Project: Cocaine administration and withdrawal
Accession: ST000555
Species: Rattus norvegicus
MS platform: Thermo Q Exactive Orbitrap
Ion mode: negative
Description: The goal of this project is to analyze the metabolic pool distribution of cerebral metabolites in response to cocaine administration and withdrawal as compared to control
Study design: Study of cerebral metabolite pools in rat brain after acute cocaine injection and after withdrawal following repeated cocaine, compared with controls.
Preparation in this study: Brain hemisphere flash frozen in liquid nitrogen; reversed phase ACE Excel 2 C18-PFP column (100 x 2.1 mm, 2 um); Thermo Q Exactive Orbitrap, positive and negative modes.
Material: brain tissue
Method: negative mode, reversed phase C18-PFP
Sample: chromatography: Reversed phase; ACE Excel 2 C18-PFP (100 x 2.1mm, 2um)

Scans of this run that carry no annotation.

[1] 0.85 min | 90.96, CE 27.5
| m/e | abundance |
| :-: | :-: |
| 58.94 | 55 |
| 70.95 | 84 |
| 88.90 | 38 |
| 90.99 | 1000 |

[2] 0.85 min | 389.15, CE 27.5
| m/e | abundance |
| :-: | :-: |
| 164.96 | 496 |
| 285.01 | 392 |
| 327.98 | 168 |
| 371.95 | 1000 |

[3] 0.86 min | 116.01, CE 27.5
| m/e | abundance |
| :-: | :-: |
| 115.98 | 1000 |

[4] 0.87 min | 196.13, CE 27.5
| m/e | abundance |
| :-: | :-: |
| 110.04 | 43 |
| 133.99 | 284 |
| 152.06 | 46 |
| 153.92 | 1000 |
| 164.90 | 177 |
| 178.02 | 133 |

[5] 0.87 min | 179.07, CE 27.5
| m/e | abundance |
| :-: | :-: |
| 76.85 | 42 |
| 80.95 | 32 |
| 116.03 | 41 |
| 134.14 | 40 |
| 135.02 | 49 |
| 136.01 | 690 |
| 137.13 | 30 |
| 143.02 | 91 |
| 150.07 | 60 |
| 150.94 | 193 |
| 160.93 | 218 |
| 163.03 | 23 |
| 179.00 | 1000 |

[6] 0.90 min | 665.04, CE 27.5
| m/e | abundance |
| :-: | :-: |
| 303.95 | 70 |
| 341.02 | 304 |
| 359.34 | 57 |
| 360.21 | 42 |
| 383.16 | 432 |
| 424.97 | 505 |
| 442.98 | 232 |
| 502.86 | 135 |
| 545.27 | 89 |
| 563.00 | 50 |
| 587.18 | 1000 |
| 605.23 | 46 |
| 645.79 | 47 |
| 646.97 | 954 |

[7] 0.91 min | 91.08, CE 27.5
| m/e | abundance |
| :-: | :-: |
| 58.95 | 73 |
| 70.93 | 102 |
| 89.04 | 41 |
| 90.89 | 1000 |

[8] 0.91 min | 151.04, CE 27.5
| m/e | abundance |
| :-: | :-: |
| 108.02 | 77 |
| 151.00 | 1000 |

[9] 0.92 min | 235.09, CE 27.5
| m/e | abundance |
| :-: | :-: |
| 78.79 | 35 |
| 80.78 | 56 |
| 106.93 | 697 |
| 108.16 | 34 |
| 123.97 | 1000 |
| 125.02 | 39 |
| 127.09 | 119 |
| 127.96 | 53 |
| 153.03 | 124 |
| 171.05 | 251 |
| 171.94 | 34 |
| 189.95 | 63 |
| 190.85 | 57 |
| 206.99 | 41 |
| 220.19 | 85 |
| 235.07 | 216 |

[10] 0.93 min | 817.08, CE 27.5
| m/e | abundance |
| :-: | :-: |
| 323.15 | 31 |
| 341.07 | 117 |
| 424.81 | 41 |
| 503.10 | 350 |
| 545.27 | 86 |
| 587.03 | 102 |
| 604.35 | 45 |
| 605.01 | 208 |
| 665.03 | 1000 |

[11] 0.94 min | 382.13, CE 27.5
| m/e | abundance |
| :-: | :-: |
| 115.02 | 50 |
| 133.96 | 124 |
| 205.99 | 1000 |
| 207.04 | 86 |
| 231.97 | 36 |
| 250.02 | 317 |
| 266.04 | 141 |
| 364.18 | 53 |

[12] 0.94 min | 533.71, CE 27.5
| m/e | abundance |
| :-: | :-: |
| 382.15 | 1000 |

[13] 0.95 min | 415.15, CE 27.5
| m/e | abundance |
| :-: | :-: |
| 125.01 | 33 |
| 130.92 | 53 |
| 143.05 | 261 |
| 161.04 | 212 |
| 179.01 | 1000 |
| 221.00 | 109 |
| 234.98 | 123 |
| 252.49 | 40 |
| 253.09 | 361 |
| 261.98 | 48 |
| 262.90 | 56 |
| 280.79 | 51 |
| 340.90 | 40 |
| 355.17 | 37 |

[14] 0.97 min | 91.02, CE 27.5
| m/e | abundance |
| :-: | :-: |
| 58.97 | 59 |
| 70.98 | 83 |
| 89.00 | 32 |
| 90.92 | 1000 |

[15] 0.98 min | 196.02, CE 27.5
| m/e | abundance |
| :-: | :-: |
| 72.05 | 32 |
| 78.91 | 293 |
| 134.05 | 87 |
| 134.98 | 360 |
| 152.02 | 600 |
| 178.94 | 1000 |

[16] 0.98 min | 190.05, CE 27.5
| m/e | abundance |
| :-: | :-: |
| 89.04 | 78 |
| 145.95 | 1000 |

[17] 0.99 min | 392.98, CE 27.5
| m/e | abundance |
| :-: | :-: |
| 195.91 | 1000 |
| 231.09 | 37 |
| 303.23 | 32 |

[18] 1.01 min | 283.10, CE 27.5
| m/e | abundance |
| :-: | :-: |
| 150.99 | 1000 |
| 151.99 | 30 |

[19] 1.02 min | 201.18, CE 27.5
| m/e | abundance |
| :-: | :-: |
| 156.00 | 1000 |

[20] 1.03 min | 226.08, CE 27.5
| m/e | abundance |
| :-: | :-: |
| 88.98 | 61 |
| 110.05 | 39 |
| 128.03 | 51 |
| 146.03 | 411 |
| 154.00 | 280 |
| 163.78 | 100 |
| 165.01 | 155 |
| 182.04 | 245 |
| 208.04 | 1000 |
| 209.10 | 44 |

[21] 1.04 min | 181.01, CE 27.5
| m/e | abundance |
| :-: | :-: |
| 122.01 | 43 |
| 137.18 | 56 |
| 137.94 | 610 |
| 139.05 | 33 |
| 180.96 | 1000 |

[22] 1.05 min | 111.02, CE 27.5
| m/e | abundance |
| :-: | :-: |
| 111.04 | 1000 |

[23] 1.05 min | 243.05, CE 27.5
| m/e | abundance |
| :-: | :-: |
| 153.17 | 1000 |
| 182.96 | 88 |

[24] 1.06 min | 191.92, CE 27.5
| m/e | abundance |
| :-: | :-: |
| 148.03 | 1000 |

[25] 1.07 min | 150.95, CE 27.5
| m/e | abundance |
| :-: | :-: |
| 50.13 | 84 |
| 100.08 | 88 |
| 151.04 | 1000 |

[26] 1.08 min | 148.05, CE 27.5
| m/e | abundance |
| :-: | :-: |
| 119.03 | 20 |
| 119.99 | 25 |
| 130.03 | 9 |
| 147.97 | 1000 |

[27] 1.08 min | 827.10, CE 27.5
| m/e | abundance |
| :-: | :-: |
| 323.05 | 1000 |
| 502.89 | 345 |
| 545.19 | 213 |
| 587.00 | 407 |
| 604.96 | 149 |
| 665.02 | 792 |
| 707.26 | 213 |
| 749.07 | 298 |
| 766.93 | 135 |
| 809.15 | 56 |

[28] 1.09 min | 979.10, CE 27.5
| m/e | abundance |
| :-: | :-: |
| 323.16 | 82 |
| 502.91 | 47 |
| 586.96 | 49 |
| 664.98 | 192 |
| 707.29 | 58 |
| 749.15 | 63 |
| 766.96 | 70 |
| 827.05 | 1000 |

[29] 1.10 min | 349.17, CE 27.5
| m/e | abundance |
| :-: | :-: |
| 145.04 | 42 |
| 187.05 | 748 |
| 259.10 | 1000 |
| 289.17 | 41 |

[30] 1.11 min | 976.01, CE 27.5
| m/e | abundance |
| :-: | :-: |
| 323.10 | 49 |
| 665.09 | 195 |
| 707.47 | 67 |
| 749.11 | 74 |
| 766.78 | 67 |
| 827.16 | 1000 |

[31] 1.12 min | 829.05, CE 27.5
| m/e | abundance |
| :-: | :-: |
| 323.12 | 106 |
| 340.97 | 186 |
| 424.81 | 57 |
| 503.06 | 490 |
| 504.13 | 79 |
| 545.22 | 175 |
| 546.25 | 40 |
| 587.00 | 169 |
| 588.11 | 33 |
| 604.87 | 246 |
| 606.03 | 51 |
| 664.99 | 1000 |
| 666.08 | 175 |
| 707.22 | 89 |
| 708.26 | 30 |
| 749.24 | 143 |
| 750.27 | 34 |
| 767.01 | 130 |

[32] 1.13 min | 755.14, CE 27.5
| m/e | abundance |
| :-: | :-: |
| 273.03 | 68 |
| 408.01 | 1000 |
| 409.06 | 78 |
| 426.00 | 60 |
| 487.98 | 37 |

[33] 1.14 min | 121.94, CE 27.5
| m/e | abundance |
| :-: | :-: |
| 77.90 | 33 |
| 122.12 | 1000 |

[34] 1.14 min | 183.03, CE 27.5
| m/e | abundance |
| :-: | :-: |
| 165.00 | 1000 |

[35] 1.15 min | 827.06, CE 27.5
| m/e | abundance |
| :-: | :-: |
| 340.91 | 123 |
| 383.15 | 66 |
| 442.99 | 94 |
| 485.11 | 73 |
| 502.96 | 579 |
| 545.30 | 32 |
| 586.54 | 42 |
| 587.15 | 108 |
| 665.07 | 1000 |
| 707.23 | 109 |
| 749.00 | 353 |
| 767.07 | 196 |

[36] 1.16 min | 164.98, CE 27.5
| m/e | abundance |
| :-: | :-: |
| 120.99 | 24 |
| 136.92 | 697 |
| 137.94 | 29 |
| 164.97 | 1000 |

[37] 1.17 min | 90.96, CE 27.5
| m/e | abundance |
| :-: | :-: |
| 59.01 | 60 |
| 70.93 | 91 |
| 88.92 | 46 |
| 90.94 | 1000 |

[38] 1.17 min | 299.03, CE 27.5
| m/e | abundance |
| :-: | :-: |
| 166.99 | 1000 |

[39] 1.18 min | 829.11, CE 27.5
| m/e | abundance |
| :-: | :-: |
| 323.05 | 263 |
| 324.03 | 102 |
| 340.95 | 89 |
| 442.94 | 74 |
| 502.98 | 498 |
| 504.04 | 266 |
| 545.19 | 85 |
| 587.02 | 244 |
| 588.09 | 118 |
| 604.73 | 102 |
| 665.08 | 1000 |
| 666.00 | 591 |
| 707.30 | 86 |
| 708.37 | 75 |
| 748.97 | 202 |
| 750.03 | 187 |
| 766.95 | 148 |
| 767.94 | 116 |

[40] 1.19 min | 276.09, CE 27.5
| m/e | abundance |
| :-: | :-: |
| 101.05 | 391 |
| 114.00 | 315 |
| 143.01 | 47 |
| 145.00 | 40 |
| 156.03 | 36 |
| 160.91 | 722 |
| 185.94 | 1000 |
| 216.01 | 121 |
| 258.07 | 203 |

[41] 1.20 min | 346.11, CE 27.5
| m/e | abundance |
| :-: | :-: |
| 210.88 | 1000 |

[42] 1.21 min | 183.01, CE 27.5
| m/e | abundance |
| :-: | :-: |
| 164.97 | 1000 |

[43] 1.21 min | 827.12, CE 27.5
| m/e | abundance |
| :-: | :-: |
| 340.94 | 151 |
| 383.26 | 58 |
| 442.95 | 89 |
| 485.04 | 47 |
| 503.06 | 552 |
| 545.26 | 69 |
| 586.95 | 113 |
| 605.05 | 46 |
| 665.09 | 1000 |
| 707.19 | 134 |
| 748.52 | 30 |
| 749.17 | 292 |
| 766.97 | 219 |

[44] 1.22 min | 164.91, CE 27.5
| m/e | abundance |
| :-: | :-: |
| 120.98 | 60 |
| 136.96 | 849 |
| 138.00 | 61 |
| 148.96 | 61 |
| 164.95 | 1000 |

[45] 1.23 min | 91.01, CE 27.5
| m/e | abundance |
| :-: | :-: |
| 58.88 | 61 |
| 70.93 | 97 |
| 88.95 | 36 |
| 90.93 | 1000 |

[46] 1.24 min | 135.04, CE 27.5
| m/e | abundance |
| :-: | :-: |
| 91.00 | 11 |
| 91.92 | 36 |
| 134.94 | 1000 |

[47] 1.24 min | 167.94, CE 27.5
| m/e | abundance |
| :-: | :-: |
| 123.91 | 1000 |
| 147.97 | 840 |

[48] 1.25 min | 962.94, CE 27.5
| m/e | abundance |
| :-: | :-: |
| 435.25 | 95 |
| 587.36 | 61 |
| 605.09 | 68 |
| 665.02 | 170 |
| 749.09 | 112 |
| 766.18 | 50 |
| 767.36 | 115 |
| 770.53 | 76 |
| 825.95 | 170 |
| 827.02 | 1000 |
| 884.82 | 38 |
| 918.43 | 34 |

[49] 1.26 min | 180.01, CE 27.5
| m/e | abundance |
| :-: | :-: |
| 92.98 | 106 |
| 119.05 | 101 |
| 136.09 | 112 |
| 163.01 | 1000 |
| 164.07 | 44 |
| 180.02 | 135 |

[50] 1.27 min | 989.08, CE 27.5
| m/e | abundance |
| :-: | :-: |
| 323.16 | 68 |
| 383.15 | 92 |
| 485.23 | 742 |
| 587.08 | 35 |
| 604.91 | 160 |
| 664.98 | 650 |
| 707.18 | 167 |
| 749.13 | 325 |
| 766.92 | 91 |
| 827.14 | 1000 |
| 869.32 | 79 |
| 910.52 | 33 |
| 911.15 | 183 |
| 929.13 | 73 |

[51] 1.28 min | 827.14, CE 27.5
| m/e | abundance |
| :-: | :-: |
| 340.99 | 114 |
| 383.14 | 219 |
| 412.82 | 46 |
| 442.75 | 97 |
| 485.20 | 484 |
| 503.02 | 602 |
| 545.19 | 269 |
| 586.31 | 76 |
| 586.98 | 284 |
| 604.88 | 236 |
| 647.24 | 116 |
| 665.15 | 956 |
| 707.21 | 176 |
| 749.09 | 1000 |
| 766.98 | 146 |
| 791.06 | 44 |
| 808.95 | 255 |
| 809.63 | 64 |

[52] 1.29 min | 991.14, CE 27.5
| m/e | abundance |
| :-: | :-: |
| 383.11 | 62 |
| 485.18 | 461 |
| 486.19 | 458 |
| 605.08 | 114 |
| 606.13 | 144 |
| 665.05 | 303 |
| 666.03 | 534 |
| 708.27 | 73 |
| 749.25 | 121 |
| 750.08 | 214 |
| 767.11 | 39 |
| 767.99 | 76 |
| 827.19 | 326 |
| 828.08 | 1000 |
| 870.29 | 135 |
| 911.09 | 61 |
| 912.21 | 390 |
| 930.10 | 97 |

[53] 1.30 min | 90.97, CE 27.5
| m/e | abundance |
| :-: | :-: |
| 59.02 | 71 |
| 70.98 | 87 |
| 89.00 | 42 |
| 90.92 | 1000 |

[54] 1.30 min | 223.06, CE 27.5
| m/e | abundance |
| :-: | :-: |
| 205.03 | 270 |
| 205.95 | 1000 |

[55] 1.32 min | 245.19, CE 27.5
| m/e | abundance |
| :-: | :-: |
| 185.07 | 119 |
| 203.03 | 1000 |
| 204.15 | 88 |
| 228.09 | 135 |

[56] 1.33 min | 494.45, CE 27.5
| m/e | abundance |
| :-: | :-: |
| 160.97 | 1000 |
| 288.75 | 115 |
| 290.23 | 235 |
| 309.20 | 160 |
| 323.09 | 81 |
| 346.82 | 218 |
| 363.12 | 80 |
| 397.27 | 188 |
| 405.00 | 149 |
| 412.87 | 212 |
| 434.09 | 103 |
| 435.23 | 83 |
| 449.16 | 82 |
| 454.89 | 879 |
| 458.82 | 87 |
| 464.12 | 411 |
| 472.52 | 100 |
| 485.18 | 296 |

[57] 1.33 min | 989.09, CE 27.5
| m/e | abundance |
| :-: | :-: |
| 340.99 | 37 |
| 383.22 | 36 |
| 442.83 | 43 |
| 485.23 | 199 |
| 502.99 | 228 |
| 545.25 | 109 |
| 574.89 | 46 |
| 604.46 | 42 |
| 605.15 | 192 |
| 647.18 | 55 |
| 664.98 | 1000 |
| 707.28 | 100 |
| 749.13 | 277 |
| 767.04 | 134 |
| 826.97 | 852 |
| 869.24 | 64 |
| 911.13 | 241 |
| 929.20 | 99 |

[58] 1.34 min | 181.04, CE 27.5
| m/e | abundance |
| :-: | :-: |
| 134.97 | 96 |
| 163.01 | 1000 |
| 163.98 | 65 |
| 181.02 | 60 |

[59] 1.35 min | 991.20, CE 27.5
| m/e | abundance |
| :-: | :-: |
| 502.99 | 145 |
| 504.14 | 174 |
| 546.31 | 119 |
| 604.97 | 182 |
| 606.01 | 235 |
| 665.03 | 477 |
| 666.07 | 782 |
| 667.12 | 97 |
| 749.03 | 124 |
| 750.05 | 291 |
| 768.07 | 127 |
| 827.11 | 369 |
| 828.07 | 1000 |
| 829.07 | 110 |
| 870.31 | 107 |
| 911.60 | 147 |
| 912.23 | 338 |
| 930.14 | 173 |

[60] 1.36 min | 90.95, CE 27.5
| m/e | abundance |
| :-: | :-: |
| 59.01 | 77 |
| 70.96 | 83 |
| 88.93 | 33 |
| 90.93 | 1000 |
